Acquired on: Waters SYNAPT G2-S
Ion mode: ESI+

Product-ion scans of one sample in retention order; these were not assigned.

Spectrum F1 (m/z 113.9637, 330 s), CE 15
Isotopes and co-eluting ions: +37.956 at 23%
mz:51.9122; height:45 / mz:66.0873; height:50 / mz:79.8747; height:80 / mz:82.0912; height:52 / mz:82.1133; height:100 / mz:90.0102; height:45 / mz:96.9936; height:88

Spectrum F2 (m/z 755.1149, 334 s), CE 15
mz:153.0684; height:39 / mz:185.1259; height:36 / mz:390.2191; height:72 / mz:397.2340; height:50 / mz:409.2008; height:39 / mz:430.2137; height:40 / mz:490.7316; height:46 / mz:601.7968; height:38 / mz:638.7894; height:61 / mz:686.3416; height:49 / mz:711.2060; height:100 / mz:720.8409; height:81 / mz:738.7965; height:39 / mz:748.3464; height:43

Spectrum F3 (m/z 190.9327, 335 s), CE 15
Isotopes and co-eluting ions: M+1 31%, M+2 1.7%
mz:59.0736; height:31 / mz:68.0791; height:57 / mz:107.0462; height:35 / mz:121.0974; height:40 / mz:133.9168; height:40 / mz:137.1029; height:57 / mz:138.0642; height:40 / mz:147.9553; height:34 / mz:148.9484; height:35 / mz:149.1193; height:45 / mz:158.8753; height:100 / mz:172.0981; height:43 / mz:176.9267; height:39 / mz:180.1066; height:48

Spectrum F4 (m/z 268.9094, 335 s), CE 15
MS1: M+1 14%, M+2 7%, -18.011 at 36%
mz:106.9981; height:45 / mz:160.8868; height:24 / mz:178.0797; height:24 / mz:185.8596; height:82 / mz:194.8936; height:41 / mz:201.8685; height:31 / mz:209.8902; height:51 / mz:210.8775; height:31 / mz:229.8577; height:27 / mz:230.8767; height:26 / mz:235.8286; height:42 / mz:247.8199; height:44 / mz:248.0789; height:100 / mz:251.8099; height:28

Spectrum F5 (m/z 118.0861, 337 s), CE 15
mz:51.2564; height:45 / mz:59.2407; height:70 / mz:60.7931; height:49 / mz:60.8072; height:100 / mz:118.0864; height:72

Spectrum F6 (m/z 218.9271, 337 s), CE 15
mz:116.9513; height:42 / mz:119.0686; height:30 / mz:131.0699; height:30 / mz:133.9163; height:83 / mz:140.9068; height:44 / mz:150.9127; height:35 / mz:151.9203; height:38 / mz:163.0343; height:100 / mz:165.0455; height:32 / mz:172.0717; height:61 / mz:202.0737; height:34 / mz:204.0820; height:39 / mz:207.1797; height:29 / mz:209.8741; height:31

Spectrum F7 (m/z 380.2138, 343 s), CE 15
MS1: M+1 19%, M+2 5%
mz:140.0282; height:5 / mz:154.0508; height:7 / mz:154.0849; height:6 / mz:185.1966; height:9 / mz:198.2005; height:9 / mz:221.1245; height:9 / mz:222.8856; height:5 / mz:263.8780; height:7 / mz:267.1308; height:100 / mz:267.2116; height:5 / mz:268.1360; height:5 / mz:276.0716; height:5 / mz:297.8452; height:5 / mz:380.2127; height:66

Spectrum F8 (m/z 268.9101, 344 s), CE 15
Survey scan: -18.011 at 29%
mz:84.0662; height:60 / mz:98.9782; height:56 / mz:101.0693; height:48 / mz:128.0633; height:100 / mz:132.9025; height:60 / mz:148.1227; height:52 / mz:149.9048; height:99 / mz:168.8719; height:48 / mz:168.8785; height:44 / mz:172.8629; height:56 / mz:189.0074; height:47 / mz:194.0887; height:60 / mz:246.9036; height:55 / mz:247.8301; height:44

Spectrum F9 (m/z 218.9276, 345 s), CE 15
mz:55.0526; height:61 / mz:74.0961; height:62 / mz:112.9918; height:92 / mz:118.0722; height:49 / mz:132.9037; height:100 / mz:138.9671; height:41 / mz:140.9606; height:52 / mz:141.8749; height:54 / mz:151.9510; height:82 / mz:165.0497; height:52 / mz:177.1040; height:49 / mz:178.9099; height:57 / mz:196.8696; height:49 / mz:209.8679; height:54

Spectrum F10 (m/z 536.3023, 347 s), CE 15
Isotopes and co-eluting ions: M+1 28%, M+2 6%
mz:225.0843; height:26 / mz:278.1456; height:12 / mz:278.7454; height:2 / mz:306.1426; height:5 / mz:324.1516; height:40 / mz:325.1562; height:9 / mz:374.6921; height:2 / mz:377.2121; height:9 / mz:377.2196; height:4 / mz:399.9169; height:3 / mz:423.0396; height:2 / mz:423.2181; height:60 / mz:424.2228; height:11 / mz:536.3026; height:100

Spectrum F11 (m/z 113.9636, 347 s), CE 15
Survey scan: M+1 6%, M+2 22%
mz:83.6994; height:100 / mz:109.0789; height:61 / mz:111.6506; height:84

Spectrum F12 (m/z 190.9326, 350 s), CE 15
mz:72.9361; height:51 / mz:91.9824; height:48 / mz:106.8544; height:67 / mz:107.0509; height:100 / mz:113.9629; height:57 / mz:130.9399; height:35 / mz:132.9020; height:33 / mz:134.8948; height:33 / mz:151.0606; height:46 / mz:151.9543; height:49 / mz:154.9915; height:52 / mz:156.0436; height:40 / mz:158.0429; height:46 / mz:179.0926; height:40

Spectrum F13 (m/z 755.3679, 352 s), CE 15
mz:176.1204; height:38 / mz:184.0737; height:100 / mz:317.1116; height:29 / mz:376.9468; height:29 / mz:441.2561; height:32 / mz:510.5328; height:47 / mz:544.7390; height:27 / mz:579.2791; height:27 / mz:599.3270; height:30 / mz:642.1078; height:42 / mz:675.6440; height:33 / mz:691.2339; height:28 / mz:720.3087; height:43 / mz:755.3735; height:37

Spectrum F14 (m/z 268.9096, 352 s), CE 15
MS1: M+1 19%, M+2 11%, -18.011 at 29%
mz:117.0596; height:34 / mz:131.0874; height:61 / mz:139.0338; height:35 / mz:143.1352; height:35 / mz:167.8680; height:78 / mz:168.9050; height:35 / mz:172.0558; height:55 / mz:181.0611; height:46 / mz:182.8713; height:40 / mz:182.8856; height:42 / mz:186.0087; height:35 / mz:210.0863; height:46 / mz:210.8821; height:100 / mz:239.1547; height:40

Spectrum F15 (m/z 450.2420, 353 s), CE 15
mz:84.0466; height:63 / mz:111.0731; height:67 / mz:212.0491; height:87 / mz:216.1419; height:76 / mz:261.0944; height:100 / mz:310.9570; height:63 / mz:323.1219; height:60 / mz:359.7959; height:62 / mz:387.9514; height:62 / mz:394.6608; height:68 / mz:394.9301; height:92 / mz:404.9698; height:75 / mz:412.9527; height:79 / mz:450.2363; height:79

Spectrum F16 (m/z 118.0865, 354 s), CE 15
mz:59.0682; height:100

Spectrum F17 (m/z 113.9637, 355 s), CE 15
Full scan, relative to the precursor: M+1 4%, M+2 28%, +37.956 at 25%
mz:51.7580; height:100 / mz:67.8310; height:69 / mz:102.8607; height:75 / mz:105.6982; height:78

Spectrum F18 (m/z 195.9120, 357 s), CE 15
mz:72.9366; height:72 / mz:108.0510; height:24 / mz:113.9627; height:100 / mz:114.9634; height:20 / mz:114.9704; height:47 / mz:115.9650; height:24 / mz:136.0441; height:43 / mz:137.0181; height:36 / mz:138.9671; height:80 / mz:155.0350; height:62 / mz:155.1157; height:20 / mz:166.0737; height:28 / mz:177.0574; height:58

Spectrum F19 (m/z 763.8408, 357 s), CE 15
mz:70.0649; height:36 / mz:206.1093; height:36 / mz:279.1310; height:39 / mz:337.3458; height:100 / mz:492.0374; height:36 / mz:562.7014; height:36 / mz:607.5018; height:46 / mz:619.1794; height:64 / mz:672.8452; height:39 / mz:674.9914; height:36 / mz:683.8071; height:37 / mz:711.3408; height:44 / mz:727.6501; height:41 / mz:741.8134; height:41

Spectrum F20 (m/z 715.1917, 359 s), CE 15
mz:235.1061; height:58 / mz:236.1377; height:48 / mz:319.0063; height:56 / mz:424.1519; height:75 / mz:497.9496; height:65 / mz:571.0464; height:55 / mz:619.6713; height:58 / mz:638.5075; height:51 / mz:642.9293; height:51 / mz:678.1286; height:73 / mz:685.0762; height:46 / mz:695.8597; height:81 / mz:696.7000; height:71 / mz:715.1923; height:100

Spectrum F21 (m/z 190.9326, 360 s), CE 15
mz:98.9588; height:34 / mz:105.0785; height:35 / mz:107.0480; height:80 / mz:112.9863; height:30 / mz:120.0808; height:55 / mz:131.0873; height:42 / mz:150.9127; height:100 / mz:151.0576; height:46 / mz:151.1879; height:34 / mz:167.0732; height:58 / mz:176.1165; height:52

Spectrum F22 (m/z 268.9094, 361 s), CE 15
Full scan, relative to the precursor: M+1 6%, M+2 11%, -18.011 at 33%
mz:98.9590; height:57 / mz:125.0328; height:34 / mz:128.0629; height:38 / mz:145.1004; height:100 / mz:155.8628; height:42 / mz:157.8914; height:32 / mz:170.8714; height:31 / mz:192.8719; height:31 / mz:199.9342; height:31 / mz:202.1271; height:39 / mz:210.9204; height:60 / mz:224.0302; height:36 / mz:226.1565; height:100 / mz:246.9038; height:66

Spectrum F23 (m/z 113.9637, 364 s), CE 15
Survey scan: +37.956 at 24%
mz:90.3635; height:96 / mz:93.9017; height:100 / mz:100.5714; height:65 / mz:106.1475; height:65

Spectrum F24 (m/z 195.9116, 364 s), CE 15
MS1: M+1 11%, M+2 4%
mz:72.9371; height:100 / mz:113.9620; height:52 / mz:117.0593; height:17 / mz:136.9926; height:21 / mz:138.9477; height:18 / mz:138.9606; height:27 / mz:140.8711; height:18 / mz:165.0702; height:17

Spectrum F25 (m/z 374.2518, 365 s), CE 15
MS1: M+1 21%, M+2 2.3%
mz:131.9094; height:100 / mz:151.0714; height:48 / mz:163.1248; height:70 / mz:179.0793; height:82 / mz:186.0106; height:54 / mz:192.8212; height:77 / mz:236.8217; height:80 / mz:268.2091; height:61 / mz:274.1285; height:73 / mz:276.7927; height:96 / mz:281.1794; height:52 / mz:292.1395; height:62 / mz:295.7997; height:61 / mz:316.1222; height:57

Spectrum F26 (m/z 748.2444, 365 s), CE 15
mz:184.0735; height:73 / mz:251.1175; height:85 / mz:314.2781; height:89 / mz:472.7631; height:82 / mz:473.1431; height:56 / mz:551.7346; height:59 / mz:590.2599; height:64 / mz:620.7724; height:100 / mz:646.3273; height:73 / mz:649.6364; height:67 / mz:687.8593; height:58 / mz:690.8716; height:76 / mz:720.7462; height:86 / mz:743.3856; height:78

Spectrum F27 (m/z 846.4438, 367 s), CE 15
mz:79.0183; height:32 / mz:136.0745; height:33 / mz:155.0187; height:43 / mz:278.1151; height:45 / mz:419.6843; height:31 / mz:495.0354; height:31 / mz:534.7727; height:44 / mz:738.4846; height:53 / mz:786.0784; height:43 / mz:790.9607; height:73 / mz:806.6406; height:32 / mz:820.8086; height:57 / mz:840.4520; height:43 / mz:846.4439; height:100

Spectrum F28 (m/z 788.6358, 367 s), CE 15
mz:86.0949; height:61 / mz:141.8885; height:45 / mz:147.0475; height:43 / mz:478.2536; height:79 / mz:592.8308; height:68 / mz:642.6520; height:46 / mz:677.3755; height:47 / mz:682.7020; height:58 / mz:682.9954; height:70 / mz:745.1565; height:52 / mz:784.5974; height:100 / mz:784.7432; height:58 / mz:785.9530; height:65 / mz:787.0730; height:72

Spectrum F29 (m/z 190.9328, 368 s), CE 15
mz:77.0392; height:50 / mz:79.0526; height:100 / mz:131.9270; height:58 / mz:132.9053; height:59 / mz:134.9931; height:38 / mz:147.1151; height:45 / mz:148.9309; height:38 / mz:150.9330; height:45 / mz:152.0523; height:73

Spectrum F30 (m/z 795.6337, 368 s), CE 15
mz:84.0436; height:59 / mz:110.0720; height:73 / mz:129.1018; height:76 / mz:350.9881; height:60 / mz:436.2883; height:95 / mz:497.0974; height:100 / mz:511.2063; height:61 / mz:622.3049; height:67 / mz:641.2246; height:61 / mz:698.3600; height:97 / mz:704.5243; height:93 / mz:766.9705; height:81 / mz:780.6326; height:65 / mz:791.0775; height:77
